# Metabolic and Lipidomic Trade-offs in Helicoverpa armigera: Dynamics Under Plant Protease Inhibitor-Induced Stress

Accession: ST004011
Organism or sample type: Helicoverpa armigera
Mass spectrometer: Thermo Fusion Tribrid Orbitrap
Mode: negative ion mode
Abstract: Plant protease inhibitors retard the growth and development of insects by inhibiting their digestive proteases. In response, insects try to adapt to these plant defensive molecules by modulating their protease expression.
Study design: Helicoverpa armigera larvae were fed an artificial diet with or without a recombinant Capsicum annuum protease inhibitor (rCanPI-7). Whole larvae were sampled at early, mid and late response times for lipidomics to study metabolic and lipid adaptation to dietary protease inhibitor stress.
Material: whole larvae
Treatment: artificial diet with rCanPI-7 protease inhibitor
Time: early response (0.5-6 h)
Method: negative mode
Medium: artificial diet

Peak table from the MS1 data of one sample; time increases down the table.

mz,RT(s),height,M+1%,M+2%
498.1919,261,5.1e4,27,-
473.2820,261,3.1e4,-,-
566.1791,261,2.0e4,26,-
541.2042,261,1.9e4,27,56
488.1629,261,1.6e4,28,-
283.2275,261,1.1e4,-,-
436.1916,263,3.6e4,-,-
452.1867,263,2.9e4,-,-
453.1951,263,2.7e4,-,-
576.8634,263,2.5e4,-,-
384.8838,264,1.1e4,-,-
844.8013,264,1.0e4,-,-
854.8298,266,1.7e4,-,-
776.8137,266,1.4e4,-,-
471.3473,268,5.7e4,36,-
301.2169,268,3.4e4,-,-
464.3140,268,2.6e4,35,-
621.4003,268,1.6e4,-,-
780.8253,268,1.2e4,-,-
437.1946,268,1.1e4,-,-
802.8159,268,1.1e4,-,-
666.8411,269,2.6e4,-,-
639.4107,269,9.2e3,-,-
410.2728,271,3.9e4,26,-
725.4265,271,1.4e4,-,-
304.9136,273,1.3e4,-,-
382.2959,273,1.2e4,-,-
452.8714,273,9.9e3,-,-
727.4424,274,3.3e4,42,-
640.8389,274,2.4e4,-,-
763.4186,274,2.3e4,55,39
390.3009,274,2.3e4,31,-
644.8508,274,2.2e4,-,-
372.9009,274,1.1e4,-,-
588.8249,274,9.8e3,-,-
773.4475,276,7.1e4,51,17
362.7138,276,1.8e4,-,-
489.3064,276,1.0e4,37,-
444.3115,278,2.8e4,28,-
598.8536,278,2.7e4,-,-
